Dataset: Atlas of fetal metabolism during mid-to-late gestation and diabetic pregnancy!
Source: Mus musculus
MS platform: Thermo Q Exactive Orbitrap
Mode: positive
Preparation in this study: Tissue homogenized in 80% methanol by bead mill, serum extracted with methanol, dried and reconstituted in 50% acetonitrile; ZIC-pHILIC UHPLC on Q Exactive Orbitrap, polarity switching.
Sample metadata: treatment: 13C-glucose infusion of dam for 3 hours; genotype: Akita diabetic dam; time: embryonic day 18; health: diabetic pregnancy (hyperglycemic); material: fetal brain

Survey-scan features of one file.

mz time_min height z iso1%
356.154 4.33 1.1e4 - -
177.054 4.33 1.0e4 - -
200.237 4.39 1.3e5 1 13
212.105 4.39 9.1e4 - -
324.128 4.39 7.9e4 - -
233.112 4.39 4.4e4 - -
161.092 4.39 3.7e4 - -
188.091 4.39 3.5e4 - -
138.043 4.39 3.2e4 - -
144.081 4.39 2.9e4 - -
268.174 4.39 2.9e4 - -
350.143 4.39 2.4e4 - -
295.065 4.39 1.9e4 - -
387.152 4.39 1.8e4 - -
145.099 4.39 1.7e4 - -
439.183 4.39 1.6e4 - -
352.197 4.39 1.6e4 - -
222.107 4.44 1.7e5 1 23
159.027 4.44 1.6e5 - -
192.065 4.44 1.2e5 - -
267.133 4.44 1.1e5 - -
221.103 4.44 1.1e5 - -
220.100 4.44 1.1e5 - -
217.068 4.44 9.3e4 - -
420.178 4.44 8.1e4 - -
198.087 4.44 6.0e4 - -
175.001 4.44 5.0e4 - -
186.087 4.44 4.2e4 - -
350.191 4.44 3.7e4 - -
136.075 4.44 3.5e4 - -
176.065 4.44 3.4e4 - -
274.091 4.44 2.8e4 - -
292.102 4.44 2.6e4 - -
197.980 4.44 2.6e4 - -
162.098 4.44 2.4e4 - -
253.129 4.44 2.2e4 - -
364.135 4.44 2.1e4 - -
247.047 4.44 2.0e4 - -
175.998 4.44 2.0e4 - -
362.084 4.44 1.8e4 - -
131.980 4.44 1.6e4 - -
130.050 4.49 1.6e5 - -
231.073 4.49 1.4e5 1 12
132.107 4.49 1.3e5 - -
132.097 4.49 1.2e5 - -
132.084 4.49 1.2e5 - -
132.117 4.49 1.2e5 - -
166.089 4.49 1.1e5 - -
184.057 4.49 7.0e4 - -
244.089 4.49 5.8e4 1 25
373.162 4.49 5.6e4 1 33
132.057 4.49 5.3e4 - -
197.113 4.49 3.7e4 - -
173.128 4.49 3.2e4 - -
167.092 4.49 3.0e4 - -
144.096 4.49 2.8e4 - -
455.222 4.49 2.7e4 - -
345.129 4.49 2.5e4 - -
147.056 4.49 2.0e4 - -
387.085 4.49 2.0e4 - -
307.092 4.49 1.9e4 - -
409.067 4.49 1.9e4 - -
204.098 4.49 1.7e4 - -
241.112 4.49 1.4e4 - -
107.070 4.49 1.3e4 - -
189.123 4.49 1.2e4 - -
76.076 4.55 1.7e5 - -
241.079 4.55 1.2e5 1 25
204.089 4.55 1.0e5 - -
413.140 4.55 5.3e4 - -
200.175 4.55 4.1e4 - -
206.097 4.55 3.7e4 - -
131.053 4.55 3.5e4 - -
221.091 4.55 2.5e4 - -
133.060 4.55 2.3e4 - -
322.160 4.55 2.1e4 - -
162.052 4.55 2.0e4 - -
84.045 4.55 1.7e4 - -
185.061 4.55 1.7e4 - -
174.054 4.55 1.6e4 - -
282.099 4.55 1.5e4 - -
370.114 4.55 1.5e4 - -
204.114 4.60 1.5e5 - -
342.310 4.60 6.9e4 1 21
204.135 4.60 6.2e4 - -
190.082 4.60 5.9e4 - -
145.049 4.60 5.4e4 - -
122.069 4.60 3.6e4 - -
152.070 4.60 3.2e4 - -
186.064 4.60 2.2e4 - -
325.178 4.60 1.7e4 - -
206.052 4.60 1.6e4 - -
351.194 4.60 1.6e4 - -
132.222 4.60 1.4e4 - -
132.086 4.66 1.3e5 - -
187.107 4.66 9.5e4 - -
133.099 4.66 8.0e4 - -
102.066 4.66 6.2e4 - -
118.050 4.66 3.4e4 - -
132.094 4.66 3.3e4 - -
243.169 4.66 2.8e4 - -
444.268 4.66 1.7e4 - -
74.097 4.66 1.6e4 - -
255.206 4.66 1.6e4 - -
557.196 4.66 1.3e4 - -
277.094 4.66 1.2e4 - -
204.112 4.71 1.7e5 - -
118.081 4.71 1.6e5 - -
202.118 4.71 1.5e5 - -
370.232 4.71 1.3e5 1 28
204.200 4.71 9.6e4 - -
85.028 4.71 7.1e4 - -
204.110 4.71 5.6e4 - -
118.077 4.71 5.6e4 - -
204.141 4.71 5.4e4 - -
204.082 4.71 5.3e4 - -
261.120 4.71 5.3e4 - -
514.311 4.71 5.1e4 1 32
204.161 4.71 3.6e4 - -
243.085 4.71 3.5e4 - -
204.138 4.71 3.5e4 - -
346.110 4.71 3.3e4 - -
206.208 4.71 3.3e4 - -
204.146 4.71 2.7e4 - -
413.372 4.71 2.4e4 - -
127.123 4.71 2.0e4 - -
366.210 4.71 1.8e4 - -
251.053 4.71 1.7e4 - -
449.222 4.71 1.7e4 - -
349.178 4.71 1.4e4 - -
132.118 4.76 1.6e5 - -
118.053 4.76 1.3e5 - -
204.154 4.76 1.3e5 1 18
320.180 4.76 8.9e4 - -
132.106 4.76 8.6e4 - -
286.096 4.76 7.9e4 - -
209.068 4.76 7.5e4 - -
212.072 4.76 5.7e4 - -
204.102 4.76 5.3e4 - -
217.117 4.76 5.3e4 - -
206.161 4.76 4.3e4 - -
132.110 4.76 3.7e4 - -
204.043 4.76 3.5e4 - -
312.110 4.76 2.4e4 - -
212.114 4.76 2.2e4 - -
150.051 4.82 1.8e5 - -
211.068 4.82 1.8e5 - -
119.083 4.82 1.4e5 - -
150.010 4.82 9.9e4 - -
423.181 4.82 8.5e4 - -
194.022 4.82 7.2e4 - -
118.094 4.82 6.7e4 - -
388.188 4.82 6.4e4 - -
164.091 4.82 5.8e4 - -
186.112 4.82 5.4e4 - -
400.181 4.82 5.4e4 - -
150.069 4.82 3.8e4 - -
192.096 4.82 3.2e4 - -
150.068 4.82 3.0e4 - -
446.068 4.82 3.0e4 - -
227.042 4.82 2.3e4 - -
129.127 4.82 1.5e4 - -
193.094 4.87 1.8e5 - -
151.057 4.87 1.7e5 - -
307.043 4.87 1.4e5 1 18
445.163 4.87 1.1e5 1 23
151.055 4.87 7.5e4 - -
418.137 4.87 7.1e4 - -
338.136 4.87 6.2e4 - -
172.060 4.87 6.0e4 - -
132.060 4.87 6.0e4 - -
235.164 4.87 4.6e4 - -
292.149 4.87 4.2e4 - -
234.982 4.87 3.2e4 - -
172.040 4.87 3.1e4 - -
252.048 4.87 2.4e4 - -
191.102 4.87 2.3e4 - -
532.266 4.87 2.0e4 - -
240.170 4.87 1.9e4 - -
339.620 4.87 1.7e4 - -
405.157 4.87 1.7e4 - -
184.063 4.87 1.7e4 - -
118.120 4.92 1.7e5 - -
150.052 4.92 1.4e5 - -
250.155 4.92 1.4e5 1 17
118.092 4.92 1.2e5 - -
150.106 4.92 1.2e5 - -
118.093 4.92 5.6e4 - -
102.055 4.92 5.0e4 - -
227.063 4.92 4.5e4 - -
176.139 4.92 3.6e4 - -
502.156 4.92 3.4e4 - -
150.032 4.92 3.2e4 - -
214.126 4.92 3.0e4 - -
150.072 4.92 2.6e4 - -
280.138 4.92 2.5e4 - -
201.195 4.92 2.2e4 - -
146.165 4.92 2.1e4 - -
198.123 4.92 1.9e4 - -
175.107 4.92 1.8e4 - -
